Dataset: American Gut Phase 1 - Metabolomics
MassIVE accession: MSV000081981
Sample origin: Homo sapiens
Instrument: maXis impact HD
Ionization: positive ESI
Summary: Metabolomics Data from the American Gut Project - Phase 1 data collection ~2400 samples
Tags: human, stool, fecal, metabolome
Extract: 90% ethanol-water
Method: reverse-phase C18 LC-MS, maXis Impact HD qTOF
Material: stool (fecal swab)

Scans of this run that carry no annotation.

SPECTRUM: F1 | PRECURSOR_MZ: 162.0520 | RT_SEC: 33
# m/z (Th)	intensity
74.9863	8
81.0681	8
102.0522	8
112.0236	9
112.0867	7
125.0570	9
140.0704	10
143.0775	11
144.0484	18
162.0556	100

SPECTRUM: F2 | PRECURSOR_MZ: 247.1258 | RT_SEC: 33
# m/z (Th)	intensity
118.0857	100
156.0443	19
162.2047	22
181.1288	19
186.0809	19
188.0501	25
228.1125	26
230.1020	48
230.1382	33
247.1278	91

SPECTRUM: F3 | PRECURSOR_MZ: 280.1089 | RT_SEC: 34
# m/z (Th)	intensity
84.0448	14
104.0509	17
130.0480	22
133.0312	37
150.0587	100
168.0673	14
216.0661	27
226.0169	12
261.0867	27
264.1506	12

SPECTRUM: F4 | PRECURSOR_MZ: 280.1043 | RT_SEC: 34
# m/z (Th)	intensity
84.0438	8
102.0557	11
104.0516	26
129.0010	7
133.0304	14
150.0576	100
170.0581	8
216.0694	10
262.0794	11
271.0236	7

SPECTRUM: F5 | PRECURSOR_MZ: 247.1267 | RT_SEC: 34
# m/z (Th)	intensity
102.0537	13
118.0847	94
182.0606	12
186.0821	10
200.1294	11
203.9798	13
206.0124	13
209.0405	12
230.1080	11
247.1265	100

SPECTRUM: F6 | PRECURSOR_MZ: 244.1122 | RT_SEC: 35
# m/z (Th)	intensity
118.0870	12
127.0533	44
134.0597	20
150.9774	11
163.0688	15
181.1075	12
199.1184	12
208.0462	11
215.0932	11
244.1162	100

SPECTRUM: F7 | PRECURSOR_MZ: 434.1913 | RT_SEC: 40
# m/z (Th)	intensity
166.0843	17
203.0753	8
231.1433	9
272.1452	25
304.1187	12
348.1680	8
389.1812	9
416.1718	11
417.1740	12
434.1972	100

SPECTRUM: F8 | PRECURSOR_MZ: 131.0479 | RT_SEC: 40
# m/z (Th)	intensity
78.9956	6
84.9613	6
86.0970	23
90.0512	9
103.0527	100
104.0137	10
106.0215	6
113.0569	4
131.0477	35

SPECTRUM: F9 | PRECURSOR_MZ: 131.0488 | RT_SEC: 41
# m/z (Th)	intensity
86.0952	31
103.0319	4
103.0530	100
107.0500	6
113.9647	11
131.0484	22

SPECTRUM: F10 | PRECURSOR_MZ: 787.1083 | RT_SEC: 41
# m/z (Th)	intensity
329.9720	3
349.9651	4
455.9845	4
475.9988	5
477.9842	4
540.0101	14
622.0283	100
622.9908	4
623.0328	12
624.0674	4

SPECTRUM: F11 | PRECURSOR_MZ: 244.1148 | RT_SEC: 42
# m/z (Th)	intensity
103.0559	7
120.0792	34
127.0487	22
140.0682	7
166.0759	8
177.0996	11
186.0841	7
201.0685	8
231.9764	7
244.1131	100

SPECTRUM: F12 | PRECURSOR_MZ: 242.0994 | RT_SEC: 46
# m/z (Th)	intensity
135.0801	7
139.0869	16
164.9692	8
179.0937	8
179.1777	8
183.1412	9
185.1031	10
195.0705	15
196.0996	8
242.0972	100

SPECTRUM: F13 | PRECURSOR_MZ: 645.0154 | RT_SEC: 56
# m/z (Th)	intensity
138.0560	57
207.0198	72
264.1306	87
383.0069	51
464.9305	60
495.7985	53
544.9157	51
597.1710	51
630.1822	51
645.0126	100

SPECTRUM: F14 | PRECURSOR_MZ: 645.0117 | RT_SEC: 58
# m/z (Th)	intensity
144.9978	42
147.1173	53
185.0548	53
204.0320	65
245.0376	100
482.4900	63
496.8167	49
545.9761	40
588.8294	42
641.5068	60

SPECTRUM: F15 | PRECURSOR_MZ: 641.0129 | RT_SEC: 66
# m/z (Th)	intensity
136.0650	34
248.9217	36
300.0072	38
517.6744	39
561.9277	44
579.4158	35
602.0269	100
602.0813	40
621.9921	36
625.9715	44

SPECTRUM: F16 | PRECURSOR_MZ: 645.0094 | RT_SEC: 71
# m/z (Th)	intensity
227.0352	46
249.9675	39
367.1575	46
392.0901	39
424.0933	36
447.1324	45
494.8409	39
591.0691	45
641.5027	74
645.0183	100

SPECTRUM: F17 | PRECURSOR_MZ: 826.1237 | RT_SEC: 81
# m/z (Th)	intensity
170.0663	9
189.0781	21
197.1227	10
205.0976	10
267.9419	9
459.9668	10
476.0020	14
621.9854	17
622.0316	100
623.0231	14

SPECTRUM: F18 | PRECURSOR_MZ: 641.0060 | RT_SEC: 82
# m/z (Th)	intensity
175.0324	67
204.9730	54
270.9485	67
332.9897	62
436.1083	77
460.8629	56
469.2029	100
503.0124	69
515.0132	79
572.0071	73

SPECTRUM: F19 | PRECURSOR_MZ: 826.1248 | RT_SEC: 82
# m/z (Th)	intensity
189.0729	9
205.0934	43
312.0276	9
540.0028	20
541.9094	16
558.0125	10
622.0314	100
623.0273	13
644.0095	11
662.4067	13

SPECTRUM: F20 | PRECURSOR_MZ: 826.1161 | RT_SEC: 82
# m/z (Th)	intensity
143.0857	11
144.0852	7
159.0899	9
188.0721	11
189.0693	7
205.0938	20
333.9230	7
415.9905	7
622.0316	100
623.0286	7

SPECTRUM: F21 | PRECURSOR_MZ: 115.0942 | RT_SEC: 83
# m/z (Th)	intensity
90.9465	83
100.9903	44
115.0928	100

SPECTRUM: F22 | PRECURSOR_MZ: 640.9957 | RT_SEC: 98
# m/z (Th)	intensity
249.9306	33
308.0665	30
374.9729	33
398.9634	28
489.6524	29
529.0924	37
563.9393	28
582.0165	28
594.9446	36
602.0242	100

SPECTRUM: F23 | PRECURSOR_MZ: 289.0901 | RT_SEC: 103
# m/z (Th)	intensity
198.9773	9
231.0815	9
238.8740	5
245.1580	7
247.0240	6
248.1106	6
258.0597	5
270.9202	6
272.0813	5
289.0891	100

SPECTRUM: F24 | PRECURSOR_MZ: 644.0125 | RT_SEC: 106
# m/z (Th)	intensity
321.9462	11
323.0577	15
364.1158	13
397.7164	12
509.0051	11
532.4086	13
602.0209	12
611.1982	11
641.0038	21
644.0121	100

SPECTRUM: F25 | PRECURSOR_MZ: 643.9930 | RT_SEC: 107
# m/z (Th)	intensity
199.0564	37
221.1564	39
254.9338	52
293.1027	38
363.1525	63
380.9605	46
557.3580	53
602.0223	100
622.2328	48
641.0052	57

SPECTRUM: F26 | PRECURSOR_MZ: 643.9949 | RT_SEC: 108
# m/z (Th)	intensity
125.9914	42
264.0659	65
352.0602	37
452.1580	37
469.0642	35
472.9908	54
477.9958	42
576.5892	46
622.0217	48
641.0143	100

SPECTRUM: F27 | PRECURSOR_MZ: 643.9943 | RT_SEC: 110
# m/z (Th)	intensity
129.0667	20
142.0872	30
215.0508	18
290.8905	19
331.9521	23
362.1456	19
602.0289	36
603.0294	32
617.9863	30
641.0032	100

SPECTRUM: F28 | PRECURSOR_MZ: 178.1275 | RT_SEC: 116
# m/z (Th)	intensity
80.0487	88
91.0543	50
114.9689	48
119.0496	100
127.0590	79
130.9989	50
133.0766	50
134.9603	44
160.0258	62
164.0585	65

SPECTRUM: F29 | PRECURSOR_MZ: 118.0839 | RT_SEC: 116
# m/z (Th)	intensity
117.0716	9
117.9737	5
118.0856	100

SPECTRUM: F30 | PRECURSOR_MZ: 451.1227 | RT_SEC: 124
# m/z (Th)	intensity
83.0836	11
87.0521	10
116.0698	14
151.0580	10
151.9900	12
241.0820	11
336.9450	10
342.1340	10
449.2072	12
451.1219	100

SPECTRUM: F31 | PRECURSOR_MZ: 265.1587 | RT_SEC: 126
# m/z (Th)	intensity
97.0266	10
106.0478	13
120.0800	100
179.1175	10
182.9105	9
184.0312	11
202.0850	9
219.0725	11
223.0364	10
249.1165	10

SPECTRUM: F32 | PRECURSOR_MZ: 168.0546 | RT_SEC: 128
# m/z (Th)	intensity
84.9607	30
117.0390	7
121.0712	7
122.0213	14
125.0583	14
125.9864	8
139.0508	29
148.0477	8
162.0887	6
168.0535	100

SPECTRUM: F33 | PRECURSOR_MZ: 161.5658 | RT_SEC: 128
# m/z (Th)	intensity
113.0384	73
115.0312	18
117.0375	24
122.0377	21
126.0434	22
139.0511	100
148.0556	95

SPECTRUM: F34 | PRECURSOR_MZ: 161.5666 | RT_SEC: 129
# m/z (Th)	intensity
125.8676	35
126.0413	21
135.9633	20
137.9875	14
139.0528	100
143.0041	21
145.0017	13
145.0228	24
148.0559	96

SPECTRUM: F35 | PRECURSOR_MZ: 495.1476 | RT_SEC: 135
# m/z (Th)	intensity
109.1030	6
165.0199	7
176.0667	7
236.0973	9
346.2003	6
350.0893	6
375.2013	7
486.4550	7
492.2349	6
495.1510	100

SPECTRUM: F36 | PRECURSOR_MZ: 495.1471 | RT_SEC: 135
# m/z (Th)	intensity
120.0780	6
142.9390	8
212.1409	6
216.0330	6
260.0708	6
353.0247	9
374.1366	6
375.1937	10
493.2257	13
495.1472	100

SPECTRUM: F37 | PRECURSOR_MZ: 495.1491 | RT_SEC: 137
# m/z (Th)	intensity
100.0788	5
142.9345	9
181.1180	5
183.0765	7
200.1104	5
318.0590	5
375.2027	12
376.1920	6
493.1732	6
495.1469	100

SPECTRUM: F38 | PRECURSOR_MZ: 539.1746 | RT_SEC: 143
# m/z (Th)	intensity
125.9259	4
195.0701	4
206.1163	4
218.0512	4
239.0861	8
270.0891	5
424.0264	4
439.2414	4
462.2301	5
539.1759	100

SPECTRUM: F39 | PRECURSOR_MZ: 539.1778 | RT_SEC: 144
# m/z (Th)	intensity
178.9902	3
231.0970	6
251.1398	3
287.1577	4
413.1172	3
419.2267	12
443.1931	3
522.2628	3
537.1347	3
539.1747	100

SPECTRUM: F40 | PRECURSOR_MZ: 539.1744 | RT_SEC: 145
# m/z (Th)	intensity
310.1761	6
332.2147	6
345.6576	7
419.2275	11
439.1080	6
443.1262	8
456.2250	6
462.2455	8
491.1918	6
539.1759	100

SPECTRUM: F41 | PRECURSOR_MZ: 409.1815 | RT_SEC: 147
# m/z (Th)	intensity
116.0644	2
163.0266	2
247.1537	2
252.8542	2
349.1809	7
362.2515	2
385.9605	2
389.1092	2
407.1880	52
409.1820	100

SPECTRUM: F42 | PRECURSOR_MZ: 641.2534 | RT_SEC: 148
# m/z (Th)	intensity
89.0588	30
133.0847	20
134.0887	5
156.0103	20
177.1113	10
221.1359	4
271.0310	21
272.0337	3
371.2266	100
372.2311	22

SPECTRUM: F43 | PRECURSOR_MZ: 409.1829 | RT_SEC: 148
# m/z (Th)	intensity
349.1830	13
407.1877	100
409.1850	22

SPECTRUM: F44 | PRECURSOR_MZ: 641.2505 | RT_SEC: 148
# m/z (Th)	intensity
89.0606	16
133.0865	16
134.0917	5
156.0103	15
177.1132	7
178.1159	3
271.0292	11
371.2275	100
372.2318	25

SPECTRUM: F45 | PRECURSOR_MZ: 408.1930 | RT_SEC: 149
# m/z (Th)	intensity
349.1831	49
350.1885	10
351.1907	2
408.1921	100

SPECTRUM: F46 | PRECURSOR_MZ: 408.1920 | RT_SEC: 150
# m/z (Th)	intensity
349.1832	55
350.1892	11
351.1874	4
408.1913	100

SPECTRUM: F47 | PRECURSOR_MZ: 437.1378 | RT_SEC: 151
# m/z (Th)	intensity
131.0461	7
135.0567	7
139.0541	8
203.0591	15
216.0846	7
279.1503	7
379.1253	16
384.1770	7
435.2086	15
437.1411	100

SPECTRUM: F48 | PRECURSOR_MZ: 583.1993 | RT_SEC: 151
# m/z (Th)	intensity
156.0783	4
158.9939	4
463.2518	18
481.2776	6
482.2667	6
483.2626	4
505.1791	5
537.1888	6
553.6316	4
583.1973	100

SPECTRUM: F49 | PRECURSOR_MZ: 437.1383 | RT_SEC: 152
# m/z (Th)	intensity
136.0778	9
207.1107	8
221.0723	9
227.0805	11
227.1907	9
259.1372	11
321.1151	9
379.1303	25
402.1799	9
437.1390	100

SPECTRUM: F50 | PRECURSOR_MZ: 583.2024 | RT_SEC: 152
# m/z (Th)	intensity
396.7271	11
419.2241	9
420.2211	9
442.0858	10
463.2514	12
484.0327	9
535.8418	10
558.0153	19
581.2708	9
583.1980	100

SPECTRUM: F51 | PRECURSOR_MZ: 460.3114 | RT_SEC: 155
# m/z (Th)	intensity
189.1126	7
223.0639	7
227.1004	8
229.1008	8
258.1100	6
351.1163	6
413.0780	8
415.2502	46
416.2453	11
460.3093	100

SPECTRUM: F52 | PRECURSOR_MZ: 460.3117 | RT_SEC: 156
# m/z (Th)	intensity
89.0592	47
130.0726	12
133.0841	17
177.1093	19
189.1000	10
371.2327	12
415.2598	32
415.3029	16
458.2393	12
460.3079	100

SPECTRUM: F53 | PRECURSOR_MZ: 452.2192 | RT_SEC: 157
# m/z (Th)	intensity
393.2093	53
394.2135	14
452.2188	100

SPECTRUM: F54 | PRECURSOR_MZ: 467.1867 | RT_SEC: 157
# m/z (Th)	intensity
349.1823	8
407.1883	24
465.1940	100

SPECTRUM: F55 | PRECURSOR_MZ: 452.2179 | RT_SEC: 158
# m/z (Th)	intensity
393.2100	62
394.2125	9
395.2116	3
413.5083	2
452.2179	100

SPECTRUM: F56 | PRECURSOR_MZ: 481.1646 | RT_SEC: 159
# m/z (Th)	intensity
84.0787	8
251.0861	13
302.1753	11
365.1573	7
414.1462	8
436.0858	9
461.2281	9
462.2152	8
479.2393	11
481.1610	100

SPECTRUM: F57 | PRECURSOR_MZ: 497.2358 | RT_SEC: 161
# m/z (Th)	intensity
120.9893	1
227.1071	1
273.0390	2
275.1177	1
345.2292	1
433.2074	1
437.2344	2
454.2638	1
495.2418	15
497.2362	100

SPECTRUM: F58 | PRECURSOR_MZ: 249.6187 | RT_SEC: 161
# m/z (Th)	intensity
161.0627	56
163.0273	49
174.0732	28
183.0798	29
189.0458	24
196.0871	21
205.0909	35
207.0518	21
227.1012	100
233.0719	54

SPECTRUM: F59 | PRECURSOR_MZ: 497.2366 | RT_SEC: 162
# m/z (Th)	intensity
437.2365	12
495.2404	100
497.2366	32

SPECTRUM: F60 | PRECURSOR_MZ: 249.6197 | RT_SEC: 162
# m/z (Th)	intensity
89.0579	32
139.0508	42
161.0633	45
181.0371	17
183.0778	46
189.0493	36
205.0899	41
207.0542	100
227.1034	68
233.0714	56

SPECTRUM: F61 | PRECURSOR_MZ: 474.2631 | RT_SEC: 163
# m/z (Th)	intensity
87.0434	4
89.0588	50
103.0376	12
133.0850	53
177.1115	21
221.1380	7
265.1642	6
371.2248	3
459.2802	100
460.2832	18

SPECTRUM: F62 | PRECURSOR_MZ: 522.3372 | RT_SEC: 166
# m/z (Th)	intensity
89.0588	46
133.0849	51
177.1112	20
221.1381	6
459.2795	4
503.3057	100
504.3092	23
505.3129	5
520.3331	87
522.3376	5

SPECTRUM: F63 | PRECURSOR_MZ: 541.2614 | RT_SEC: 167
# m/z (Th)	intensity
481.2632	10
539.2686	76
541.2634	100

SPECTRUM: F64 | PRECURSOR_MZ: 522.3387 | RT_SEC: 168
# m/z (Th)	intensity
89.0590	44
133.0850	45
177.1113	18
221.1376	7
265.1640	4
503.3069	100
504.3099	16
505.3089	5
520.3329	90
522.3433	4

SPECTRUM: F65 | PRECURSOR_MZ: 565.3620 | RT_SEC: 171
# m/z (Th)	intensity
87.0432	4
89.0589	53
131.0701	4
133.0851	60
177.1115	24
221.1376	7
547.3320	100
548.3353	26
549.3380	5
565.3623	42

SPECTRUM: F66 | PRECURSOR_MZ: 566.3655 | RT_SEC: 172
# m/z (Th)	intensity
89.0588	40
133.0851	39
177.1119	14
221.1384	4
547.3320	66
548.3349	15
549.3384	4
564.3588	100
566.3637	7

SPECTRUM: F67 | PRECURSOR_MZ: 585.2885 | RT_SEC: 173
# m/z (Th)	intensity
525.2896	13
526.2926	6
583.2952	100
585.2882	55

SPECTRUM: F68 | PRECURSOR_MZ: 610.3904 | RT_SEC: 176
# m/z (Th)	intensity
87.0431	4
89.0591	33
133.0852	30
177.1106	13
221.1405	3
591.3581	41
592.3578	11
593.3616	3
608.3852	100
610.3931	5

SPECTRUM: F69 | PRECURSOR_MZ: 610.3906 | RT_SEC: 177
# m/z (Th)	intensity
89.0590	29
133.0848	31
177.1121	11
591.3580	42
592.3627	14
608.3849	100
610.3950	7

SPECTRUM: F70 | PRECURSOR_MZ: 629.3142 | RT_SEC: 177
# m/z (Th)	intensity
569.3126	12
570.3223	4
627.3212	100
629.3168	75

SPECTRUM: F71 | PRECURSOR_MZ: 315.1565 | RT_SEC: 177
# m/z (Th)	intensity
89.0575	10
144.0742	6
145.0216	6
207.0549	20
218.0973	12
233.0702	14
251.0795	7
271.1293	7
293.1433	20
315.1560	100

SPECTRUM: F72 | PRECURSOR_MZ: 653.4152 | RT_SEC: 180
# m/z (Th)	intensity
87.0427	4
89.0589	53
90.0615	5
133.0851	77
177.1113	28
221.1389	7
635.3842	98
636.3890	30
637.3823	7
653.4145	100

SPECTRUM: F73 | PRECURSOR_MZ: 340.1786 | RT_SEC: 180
# m/z (Th)	intensity
89.0576	3
133.0854	1
166.0924	1
188.1019	2
210.1129	2
247.0982	2
280.7697	1
337.6770	2
338.1722	5
340.1786	100

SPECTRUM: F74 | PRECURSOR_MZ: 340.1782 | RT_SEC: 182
# m/z (Th)	intensity
112.0448	2
121.0667	2
121.1063	2
145.0838	2
166.0901	3
191.0425	2
245.1042	2
300.8785	2
338.1800	2
340.1783	100

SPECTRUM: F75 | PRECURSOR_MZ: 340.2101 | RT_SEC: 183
# m/z (Th)	intensity
80.0547	18
89.0587	100
90.0619	15
102.0670	19
124.0811	24
133.0851	66
134.0895	13
155.1010	18
177.1097	39
199.1277	12

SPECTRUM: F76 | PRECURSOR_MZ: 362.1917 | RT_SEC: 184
# m/z (Th)	intensity
89.0599	9
133.0867	3
144.0768	6
166.0889	3
177.1120	2
188.0993	3
254.1463	2
352.2021	3
360.1873	5
362.1915	100

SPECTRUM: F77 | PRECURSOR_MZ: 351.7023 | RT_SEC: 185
# m/z (Th)	intensity
89.0594	100
133.0845	31
144.0768	19
166.0897	34
177.1103	8
188.0983	21
210.1184	12
221.1380	11
287.1381	7
351.6992	8

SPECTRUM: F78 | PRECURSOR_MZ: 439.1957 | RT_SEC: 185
# m/z (Th)	intensity
95.0806	44
157.1079	57
205.0318	41
221.0669	51
237.0946	46
265.0828	100
379.6601	77
382.2680	45
437.1814	69
437.2843	43

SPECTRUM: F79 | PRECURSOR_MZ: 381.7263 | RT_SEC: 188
# m/z (Th)	intensity
89.0582	100
133.0851	76
144.0750	17
166.0901	46
177.1112	30
188.1048	37
221.1421	16
232.1304	13
373.2187	30
373.7119	17

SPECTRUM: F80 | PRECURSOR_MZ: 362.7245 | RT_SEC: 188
# m/z (Th)	intensity
80.0537	17
87.0413	9
89.0586	100
102.0669	16
124.0798	11
133.0846	71
146.0943	7
155.0985	14
177.1115	45
221.1402	10

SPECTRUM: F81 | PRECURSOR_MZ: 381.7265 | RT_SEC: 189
# m/z (Th)	intensity
80.0602	13
89.0591	100
133.0844	82
144.0780	32
166.0902	39
177.1097	35
188.1037	45
210.1146	30
221.1332	17
373.2099	34

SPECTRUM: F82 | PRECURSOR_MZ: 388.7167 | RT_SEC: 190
# m/z (Th)	intensity
103.0390	67
133.0834	49
161.1371	34
166.0910	100
210.1117	77
254.1441	37
306.0885	44
316.1421	37
369.3650	41
380.2059	45

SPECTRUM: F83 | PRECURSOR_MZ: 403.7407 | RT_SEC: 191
# m/z (Th)	intensity
89.0582	100
133.0843	72
144.0748	21
166.0897	16
177.1111	54
188.1029	41
210.1159	34
232.1303	24
254.1437	20
395.2265	46

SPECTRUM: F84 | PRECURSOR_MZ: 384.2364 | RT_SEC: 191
# m/z (Th)	intensity
80.0551	11
87.0428	12
89.0585	84
102.0668	19
124.0799	20
133.0850	100
155.0995	32
177.1115	42
199.1215	12
221.1367	10

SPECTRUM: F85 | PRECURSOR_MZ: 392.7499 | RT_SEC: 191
# m/z (Th)	intensity
89.0590	93
102.0665	18
133.0851	100
144.0766	20
155.0990	20
166.0881	15
177.1135	43
199.1260	17
221.1386	28
384.2368	11

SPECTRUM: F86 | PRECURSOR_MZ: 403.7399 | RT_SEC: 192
# m/z (Th)	intensity
89.0590	100
133.0842	77
144.0770	62
166.0922	27
177.1147	49
188.1014	36
210.1162	46
243.1507	32
384.2378	21
395.2233	33

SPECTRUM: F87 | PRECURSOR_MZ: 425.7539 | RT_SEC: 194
# m/z (Th)	intensity
89.0599	100
133.0850	77
144.0772	55
177.1115	65
188.1044	28
210.1163	38
221.1366	28
232.1288	30
406.2494	33
417.2411	55

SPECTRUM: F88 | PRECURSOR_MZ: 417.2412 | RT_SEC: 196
# m/z (Th)	intensity
89.0585	76
133.0849	100
144.0754	61
155.1021	18
166.0912	34
177.1128	42
193.0993	28
210.1166	19
294.1620	48
417.2432	20

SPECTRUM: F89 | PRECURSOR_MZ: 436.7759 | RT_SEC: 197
# m/z (Th)	intensity
89.0586	100
124.0806	18
133.0847	71
155.0971	16
166.0929	24
177.1121	54
188.1024	23
199.1250	36
221.1374	26
435.2200	26

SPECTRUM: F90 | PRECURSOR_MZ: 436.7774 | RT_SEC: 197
# m/z (Th)	intensity
89.0581	100
102.0650	12
133.0850	68
155.0953	20
177.1120	42
199.1231	15
221.1389	30
243.1545	12
428.7615	13
435.2197	20

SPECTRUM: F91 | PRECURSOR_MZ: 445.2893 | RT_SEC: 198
# m/z (Th)	intensity
89.0593	62
133.0850	45
177.1121	33
210.1135	33
232.1329	30
233.0773	100
428.2700	27
436.7759	29
439.2508	19
443.2447	21

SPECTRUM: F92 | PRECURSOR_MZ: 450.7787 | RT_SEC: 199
# m/z (Th)	intensity
87.0428	13
89.0583	100
90.0614	15
102.0683	21
124.0794	22
133.0847	88
177.1120	51
199.1266	22
221.1367	23
243.1548	14

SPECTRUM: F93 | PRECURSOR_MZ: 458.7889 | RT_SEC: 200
# m/z (Th)	intensity
89.0590	98
133.0843	100
144.0776	32
166.0905	19
177.1103	57
199.1238	29
221.1385	31
243.1515	19
265.1653	22
457.2323	29

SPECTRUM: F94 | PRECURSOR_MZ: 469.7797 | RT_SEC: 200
# m/z (Th)	intensity
89.0595	84
133.0851	100
177.1139	51
188.1045	41
210.1155	34
232.1283	23
254.1413	22
461.2668	84
461.7706	47
469.7807	32

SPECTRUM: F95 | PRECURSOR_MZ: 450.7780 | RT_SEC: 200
# m/z (Th)	intensity
80.0538	16
89.0587	90
102.0676	22
124.0803	21
133.0846	100
155.0981	28
177.1117	68
199.1250	23
221.1378	18
243.1526	14

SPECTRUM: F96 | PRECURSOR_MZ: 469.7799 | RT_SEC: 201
# m/z (Th)	intensity
89.0594	100
133.0840	84
166.0890	37
177.1125	40
188.1019	25
221.1377	28
254.1386	27
458.7913	29
461.2668	82
461.7653	27

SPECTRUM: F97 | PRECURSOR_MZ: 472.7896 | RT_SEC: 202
# m/z (Th)	intensity
87.0438	12
89.0582	100
102.0662	16
124.0789	24
133.0843	88
155.0980	34
177.1119	34
199.1255	16
221.1400	18
243.1508	16

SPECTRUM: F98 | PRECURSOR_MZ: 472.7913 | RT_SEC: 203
# m/z (Th)	intensity
80.0531	8
87.0425	14
89.0590	74
102.0685	10
124.0794	10
133.0862	100
155.0984	28
177.1107	59
199.1264	27
221.1364	12

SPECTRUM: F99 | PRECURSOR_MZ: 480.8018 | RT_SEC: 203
# m/z (Th)	intensity
89.0585	89
133.0854	100
144.0777	17
166.0903	16
177.1102	53
188.1032	37
199.1244	18
221.1377	38
265.1642	20
479.2515	27

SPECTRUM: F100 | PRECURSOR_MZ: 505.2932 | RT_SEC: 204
# m/z (Th)	intensity
89.0583	100
133.0850	65
144.0764	14
166.0880	31
177.1104	52
188.1018	39
210.1143	35
221.1392	26
243.1468	12
265.1651	19

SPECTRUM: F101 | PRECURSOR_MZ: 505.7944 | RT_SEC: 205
# m/z (Th)	intensity
87.0437	22
89.0578	100
133.0844	72
144.0753	27
166.0910	42
177.1098	50
188.1026	21
210.1177	12
221.1339	14
243.1489	12

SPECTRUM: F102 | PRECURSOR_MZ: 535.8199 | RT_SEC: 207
# m/z (Th)	intensity
89.0589	100
133.0847	98
177.1104	42
221.1358	31
254.1457	34
519.2396	30
524.8251	33
527.3038	57
527.8009	42
535.8160	68

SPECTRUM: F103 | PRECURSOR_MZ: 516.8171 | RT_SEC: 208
# m/z (Th)	intensity
87.0439	18
89.0581	100
102.0675	19
133.0846	96
155.0994	23
175.0954	15
177.1126	58
199.1246	30
221.1370	20
265.1646	16

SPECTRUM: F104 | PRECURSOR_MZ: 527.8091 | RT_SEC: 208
# m/z (Th)	intensity
89.0580	100
133.0846	81
144.0779	17
177.1109	38
188.1028	47
210.1186	34
221.1357	24
232.1310	14
254.1417	23
525.2830	19

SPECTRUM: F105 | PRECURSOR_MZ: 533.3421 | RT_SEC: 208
# m/z (Th)	intensity
89.0584	57
133.0848	100
166.0882	19
177.1073	37
210.1167	18
232.1309	21
524.8293	33
525.8270	19
527.3086	40
533.3377	20

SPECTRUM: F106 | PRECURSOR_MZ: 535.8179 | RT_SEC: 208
# m/z (Th)	intensity
89.0589	92
133.0845	100
155.0979	15
177.1114	61
199.1220	23
221.1383	19
265.1680	14
527.3053	32
527.8067	22
535.8170	34

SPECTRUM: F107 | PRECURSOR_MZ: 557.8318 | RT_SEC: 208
# m/z (Th)	intensity
89.0578	54
133.0855	92
166.0914	21
177.1130	43
188.0998	21
232.1296	36
265.1624	20
549.3192	91
549.8243	22
557.8311	100

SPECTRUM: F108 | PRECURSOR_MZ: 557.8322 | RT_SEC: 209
# m/z (Th)	intensity
89.0587	65
133.0840	71
177.1110	41
210.1167	27
221.1385	26
254.1441	31
549.3193	72
549.8199	47
555.3552	36
557.8325	100

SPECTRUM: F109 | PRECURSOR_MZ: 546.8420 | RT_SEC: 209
# m/z (Th)	intensity
89.0583	90
133.0851	100
155.0994	13
166.0893	18
177.1117	48
199.1236	17
243.1460	16
309.1909	14
538.3358	16
545.2893	59

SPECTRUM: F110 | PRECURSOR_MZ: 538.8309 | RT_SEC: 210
# m/z (Th)	intensity
80.0531	20
89.0585	72
90.0641	14
124.0795	19
133.0844	100
155.0998	36
177.1105	83
199.1264	30
221.1359	30
243.1531	15

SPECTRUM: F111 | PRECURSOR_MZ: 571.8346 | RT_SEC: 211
# m/z (Th)	intensity
89.0583	100
133.0843	61
144.0740	18
177.1106	50
188.1037	18
199.1220	21
210.1166	28
221.1380	53
232.1335	21
254.1398	19

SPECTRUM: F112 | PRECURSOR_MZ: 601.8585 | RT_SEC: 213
# m/z (Th)	intensity
89.0581	100
133.0851	73
177.1124	32
221.1419	39
232.1290	30
590.8712	26
593.3459	76
593.8485	30
599.3796	28
601.8635	97

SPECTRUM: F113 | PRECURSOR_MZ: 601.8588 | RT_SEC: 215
# m/z (Th)	intensity
87.0412	16
89.0583	100
133.0852	97
175.0981	20
177.1127	42
188.1024	17
221.1369	25
243.1490	17
593.3456	20
601.8592	49

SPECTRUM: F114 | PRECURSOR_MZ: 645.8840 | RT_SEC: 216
# m/z (Th)	intensity
89.0580	100
133.0852	76
177.1108	39
188.1022	35
221.1349	22
634.8893	24
637.3736	31
643.4069	32
643.9113	40
645.8841	91

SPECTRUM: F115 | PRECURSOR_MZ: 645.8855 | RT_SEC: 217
# m/z (Th)	intensity
89.0580	60
133.0852	57
166.0896	25
177.1117	40
634.8953	34
635.3981	35
643.4106	51
643.9132	49
644.0158	27
645.8867	100

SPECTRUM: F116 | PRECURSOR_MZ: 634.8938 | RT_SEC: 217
# m/z (Th)	intensity
89.0581	94
133.0847	100
144.0755	18
177.1136	31
188.1037	19
199.1239	24
221.1388	37
254.1395	22
265.1642	17
633.3384	39

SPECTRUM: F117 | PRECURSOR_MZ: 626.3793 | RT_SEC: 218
# m/z (Th)	intensity
89.0589	9
133.0852	17
155.0975	7
177.1125	12
221.1361	10
245.9345	5
541.0139	8
622.0208	5
623.0322	100
624.0327	26

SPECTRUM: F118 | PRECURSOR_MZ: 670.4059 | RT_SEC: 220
# m/z (Th)	intensity
89.0586	36
102.0729	13
133.0863	100
177.1141	39
199.1283	14
210.1187	15
221.1372	21
298.1682	15
667.8934	31
668.4026	29
